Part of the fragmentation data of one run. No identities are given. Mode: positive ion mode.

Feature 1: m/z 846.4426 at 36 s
119.087:127 135.082:58 281.139:135 295.118:41 397.201:42 415.211:999 432.237:408 846.437:127

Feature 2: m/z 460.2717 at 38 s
107.086:18 119.086:379 135.080:88 147.065:22 281.136:66 309.137:14 415.210:396 443.208:223 443.331:13 460.267:999

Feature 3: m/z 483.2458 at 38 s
69.047:397 69.070:13 119.086:219 135.082:40 281.133:13 281.158:17 415.212:335 423.226:21 483.251:999

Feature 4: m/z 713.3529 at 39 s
135.044:126 299.151:999 437.193:30 453.165:79 713.356:166

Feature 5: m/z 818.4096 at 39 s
119.087:113 135.080:30 281.138:60 387.181:218 404.207:114 415.212:999 432.238:511 818.411:203

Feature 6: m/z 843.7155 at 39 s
415.220:80 416.220:121 429.150:184 429.258:214 429.326:41 432.240:61 437.196:185 453.165:999 454.168:262 455.169:336 456.170:389 457.175:253

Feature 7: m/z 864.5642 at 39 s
119.086:155 281.140:59 282.139:74 297.130:92 298.147:76 415.211:975 415.242:72 416.216:853 417.219:388 431.220:92 432.200:163 432.236:523 433.208:163 433.242:416 434.238:256 435.811:55 437.194:999 449.233:207 449.294:75 450.250:128 453.159:189 847.526:77

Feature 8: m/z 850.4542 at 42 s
119.085:165 120.089:112 135.080:40 281.137:44 282.140:49 283.141:43 415.209:323 416.214:740 417.215:999 418.218:691 419.223:270 432.235:143 433.239:362 434.243:461 435.246:360 436.252:151 437.187:49 453.164:32 850.448:659

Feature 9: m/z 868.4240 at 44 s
453.166:999 454.171:936

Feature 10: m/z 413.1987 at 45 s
89.064:71 91.062:67 107.086:43 119.086:180 133.065:924 135.081:68 157.099:61 177.094:43 203.097:69 232.981:254 245.116:59 250.993:162 263.129:131 279.123:321 284.176:45 293.007:291 311.017:136 353.034:81 395.190:78 395.293:53 396.301:260 413.198:999

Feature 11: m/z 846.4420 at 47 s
119.087:110 135.081:41 281.139:107 415.211:999 432.237:270 846.439:94

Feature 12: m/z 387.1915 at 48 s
83.051:70 175.015:410 227.047:42 231.077:64 257.056:34 258.064:48 275.069:128 313.120:165 314.123:595 331.131:999 370.185:625 387.193:919

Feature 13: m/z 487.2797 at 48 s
59.063:189 292.274:7 427.237:10 434.319:7 452.329:7 452.346:7 469.384:9 487.277:999

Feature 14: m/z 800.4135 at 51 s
119.087:106 281.139:62 313.120:107 369.183:556 386.209:305 415.212:999 432.236:345 800.412:213

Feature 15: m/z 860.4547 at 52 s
119.087:82 133.102:37 281.138:30 415.214:234 429.227:999 432.238:62 445.244:51 446.253:679 453.161:35 454.167:44 798.174:39 860.455:212

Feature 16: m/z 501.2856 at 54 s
59.063:161 119.086:92 133.062:18 195.038:46 241.191:20 281.145:22 295.108:23 297.144:34 366.272:17 381.233:45 415.210:65 419.181:31 420.353:18 430.335:55 441.120:45 448.353:23 460.120:19 466.342:21 466.371:38 483.364:34 484.373:61 501.292:999

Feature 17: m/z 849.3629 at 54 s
119.086:32 282.144:32 415.210:75 416.217:154 417.217:154 418.221:75 433.238:32 434.246:59 435.158:999 437.194:146 453.167:125 849.370:141

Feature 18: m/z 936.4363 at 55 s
119.086:76 281.139:88 393.088:63 415.212:999 432.237:262 449.148:577 505.212:104 522.236:272 919.414:37 936.440:437

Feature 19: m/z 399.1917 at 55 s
83.051:46 119.088:125 175.016:45 199.070:47 227.047:93 235.147:37 256.963:65 287.068:237 299.168:35 338.968:107 343.133:999 399.194:604

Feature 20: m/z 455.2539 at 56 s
59.063:316 335.187:16 455.254:999

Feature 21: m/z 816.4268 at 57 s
119.086:135 133.065:114 135.081:37 251.127:471 261.114:53 263.127:60 281.141:80 385.200:414 397.203:35 402.228:260 415.212:999 432.239:377 439.246:178 457.251:54 474.283:206 816.439:284

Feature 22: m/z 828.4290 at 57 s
119.086:213 247.138:35 263.126:178 372.313:48 397.201:966 414.227:999 415.209:543 427.204:34 432.239:257 437.193:34 828.434:322

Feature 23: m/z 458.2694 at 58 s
59.063:999 60.067:132 119.086:132 161.135:206 162.136:243 338.212:198 355.212:137 369.310:87 377.344:471 387.321:116 387.342:138 395.355:208 405.326:440 405.362:128 416.149:111 423.329:149 423.348:222 441.178:172 441.201:94 441.273:210 441.348:193 441.366:177

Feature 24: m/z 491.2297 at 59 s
59.063:332 104.107:14 119.090:17 146.981:12 195.037:25 286.245:42 303.240:15 323.273:27 365.137:30 403.365:26 409.148:13 431.223:44 432.217:151 437.345:13 455.347:14 456.254:41 473.261:14 473.360:28 474.129:19 491.229:999

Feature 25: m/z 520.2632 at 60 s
184.071:38 217.098:76 447.174:115 503.230:999 503.290:30 520.259:113

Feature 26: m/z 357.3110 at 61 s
59.063:999 227.045:43 228.047:98 283.108:63 284.112:175 296.903:31 296.981:31 297.039:31 340.171:217 357.313:349

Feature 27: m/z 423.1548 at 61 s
95.084:17 175.013:16 214.988:29 284.016:18 293.036:10 294.035:29 302.036:25 345.999:9 346.020:139 349.096:80 350.102:123 363.032:14 406.157:106 406.174:17 423.156:999

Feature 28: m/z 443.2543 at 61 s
59.062:958 119.088:69 130.935:42 133.067:32 195.040:94 322.984:30 389.342:88 398.217:34 407.344:178 426.312:35 443.256:999

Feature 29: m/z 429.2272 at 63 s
59.063:676 59.084:76 60.065:77 85.031:122 105.070:204 116.966:72 119.085:828 133.104:999 135.081:192 195.040:231 268.278:244 313.125:234 371.053:702 371.066:128

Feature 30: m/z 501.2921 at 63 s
59.063:163 69.042:13 119.084:33 135.081:15 359.260:17 360.259:77 380.953:21 397.266:21 405.305:14 415.203:21 415.223:14 419.194:29 441.083:15 441.109:15 442.262:22 445.160:17 465.372:19 466.366:15 466.390:15 483.278:19 484.362:31 501.295:999

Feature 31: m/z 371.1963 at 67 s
59.063:999 71.085:41 116.967:77 119.082:44 157.102:57 185.132:127 195.039:164 232.985:34 251.009:54 262.095:37 268.264:161 280.106:47 293.005:35 293.181:39 310.994:39 315.139:50 329.008:72 371.198:371

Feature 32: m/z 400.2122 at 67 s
119.087:137 120.090:44 133.065:919 144.091:30 157.101:84 159.115:161 169.098:91 187.110:405 231.103:68 233.117:999 249.111:114 300.172:41 337.178:189 383.184:157 400.215:353

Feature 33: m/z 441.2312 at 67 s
59.063:358 89.061:92 119.087:200 133.088:45 195.031:18 214.956:76 229.220:39 240.158:80 283.178:294 284.174:251 298.963:67 321.012:23 321.233:139 336.918:47 337.013:24 380.958:186 387.319:76 405.336:182 423.318:160 423.334:80 424.336:240 441.234:999

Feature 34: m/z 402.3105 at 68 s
59.062:268 107.085:43 119.086:360 131.067:72 133.064:999 141.078:33 151.078:34 171.113:123 234.121:64 235.134:251 240.952:86 251.122:646 257.001:45 317.254:99 367.185:186 385.192:269 385.222:82 385.235:55 402.315:135

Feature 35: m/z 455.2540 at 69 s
59.063:878 337.201:28 455.251:999

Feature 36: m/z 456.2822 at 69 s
59.063:266 60.065:34 98.097:18 138.131:11 156.138:203 235.208:18 251.197:19 279.229:19 375.324:15 385.307:25 397.195:25 398.245:16 402.983:8 403.321:43 421.333:47 439.139:9 439.337:44 456.283:999

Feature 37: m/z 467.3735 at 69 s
149.130:48 187.153:54 279.238:119 291.228:68 319.229:69 337.243:44 347.131:59 347.146:81 396.290:63 403.356:385 407.162:96 413.336:358 414.296:129 421.379:65 431.349:492 432.322:99 449.330:50 449.359:495 449.403:50 450.274:50 450.304:50 467.371:999

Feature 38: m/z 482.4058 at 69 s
104.108:32 133.083:35 184.073:999 279.231:58 283.177:164 387.326:48 401.340:119 411.321:83 424.341:50 429.334:176 447.347:334 464.308:88 465.359:249

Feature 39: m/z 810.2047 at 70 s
263.126:37 397.200:503 616.176:960 810.201:999

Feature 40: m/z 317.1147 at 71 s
95.084:54 96.086:32 97.104:32 98.975:107 110.106:48 123.089:61 123.115:36 152.114:48 163.147:33 196.917:128 196.946:119 236.246:30 246.229:131 256.929:73 256.962:547 257.248:42 264.240:159 274.978:108 282.249:481 292.980:78 300.262:322 317.112:999

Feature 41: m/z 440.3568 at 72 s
59.065:28 71.086:31 89.058:93 119.086:30 133.087:116 177.112:84 229.214:41 283.176:230 387.303:67 423.275:35 423.329:852 440.353:999

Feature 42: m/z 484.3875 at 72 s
133.085:87 175.017:53 184.072:62 231.074:77 263.236:62 291.229:67 319.225:89 319.266:47 321.272:53 327.200:101 337.239:54 355.202:103 389.341:116 395.324:62 403.355:403 411.263:339 413.340:275 421.364:188 431.349:606 449.363:553 467.367:999 484.385:936

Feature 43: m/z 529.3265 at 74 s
59.064:174 119.083:19 133.085:19 146.983:13 195.030:15 279.228:9 336.294:33 388.256:21 406.376:22 430.372:22 436.785:60 457.239:15 469.124:31 476.376:93 483.224:24 494.376:97 494.402:39 512.380:24 512.406:148 516.308:89 527.628:16 529.328:999

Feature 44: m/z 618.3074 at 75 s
104.108:42 162.947:10 236.982:7 282.046:10 319.194:68 337.207:9 424.342:204 439.192:23 443.189:24 455.186:47 457.194:7 473.202:18 499.212:44 502.261:86 558.286:212 559.163:8 618.307:999

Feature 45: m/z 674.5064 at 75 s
89.061:19 133.086:41 177.113:23 353.218:12 459.277:20 503.303:155 511.170:14 557.161:22 614.183:206 614.263:62 616.175:375 657.326:25 657.459:17 657.488:38 674.505:999

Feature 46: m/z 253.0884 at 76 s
59.063:349 116.968:699 134.979:61 195.036:999 253.090:130

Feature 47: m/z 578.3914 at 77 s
104.108:33 184.074:166 502.330:83 520.340:999 578.395:100

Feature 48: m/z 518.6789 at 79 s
104.108:432 119.087:337 125.000:99 135.085:93 184.072:999 299.255:250 353.181:121 421.328:346 421.353:363 427.202:232 438.373:134 455.191:360 457.239:137 469.246:313 476.321:210 483.318:106 494.316:321 500.373:144 501.284:324 501.329:108 501.405:144 502.332:108

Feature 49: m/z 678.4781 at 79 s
89.061:8 104.109:8 133.087:27 165.092:7 175.097:8 177.111:15 247.207:16 291.230:42 335.258:21 353.216:7 484.125:8 484.328:10 502.259:7 535.310:16 558.282:41 617.180:12 618.180:82 618.306:237 661.450:171 676.287:8 676.323:15 678.477:999

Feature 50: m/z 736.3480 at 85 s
483.248:203 542.321:999 617.177:84 618.181:304 676.236:72 716.274:53 736.356:101

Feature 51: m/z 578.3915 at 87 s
184.074:114 502.329:62 518.321:84 520.340:999 578.392:117

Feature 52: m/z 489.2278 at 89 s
59.063:350 105.069:39 147.069:13 211.121:16 237.085:51 249.110:26 267.161:27 281.134:14 295.136:19 321.239:20 369.166:37 369.194:21 392.343:43 409.176:44 416.197:17 416.219:22 429.030:17 429.165:17 429.195:28 431.169:37 489.227:999

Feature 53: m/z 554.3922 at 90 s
184.074:456 478.330:40 496.340:999 554.392:118

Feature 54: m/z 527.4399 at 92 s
59.063:343 104.107:50 184.072:34 219.176:23 319.194:17 327.199:23 328.203:23 365.140:24 407.179:24 425.193:16 467.207:19 468.259:20 478.332:32 492.367:27 502.257:18 502.341:21 507.162:26 509.289:19 510.327:35 510.413:19 518.324:46 527.441:999

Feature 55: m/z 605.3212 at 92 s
59.063:61 184.073:97 217.017:118 317.179:34 411.045:104 529.349:61 546.354:142 547.358:999 605.322:781

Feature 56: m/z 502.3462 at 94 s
89.061:12 104.108:41 121.063:11 131.008:10 133.086:17 161.018:24 165.091:17 177.114:17 184.074:21 209.116:10 247.207:23 291.233:35 313.273:53 319.281:11 359.207:69 361.276:14 399.250:40 443.272:319 485.347:188 496.331:13 502.351:999

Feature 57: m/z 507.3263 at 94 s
104.107:124 184.074:213 313.274:52 459.248:411 462.284:43 478.330:170 490.230:35 496.340:999 498.320:43 507.326:946

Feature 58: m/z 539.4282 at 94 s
207.176:66 221.153:41 223.172:46 293.257:44 343.265:94 358.282:45 359.270:52 375.364:53 379.282:73 389.313:47 391.360:169 405.366:54 407.323:55 467.396:83 468.389:92 485.396:162 486.395:75 503.408:381 504.412:206 521.417:999 522.423:163 539.428:297

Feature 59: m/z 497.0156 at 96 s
86.098:64 104.108:250 105.111:32 125.000:95 184.073:999 185.076:147 313.274:56 314.277:32 478.330:214 479.333:216

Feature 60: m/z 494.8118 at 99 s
104.107:69 184.074:321 228.998:132 229.008:102 435.172:353 472.783:147 473.268:49 476.378:197 477.223:999 478.326:222

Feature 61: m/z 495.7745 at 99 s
86.098:58 104.107:215 125.000:76 166.062:41 184.074:999 313.274:64 478.330:344

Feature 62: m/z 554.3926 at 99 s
104.108:45 184.073:177 478.328:109 496.339:999 554.393:99

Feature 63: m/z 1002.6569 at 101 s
496.340:113 518.320:88 534.294:17 991.671:383 1002.658:999

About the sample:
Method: positive ion mode
Run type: pooled QC
Study: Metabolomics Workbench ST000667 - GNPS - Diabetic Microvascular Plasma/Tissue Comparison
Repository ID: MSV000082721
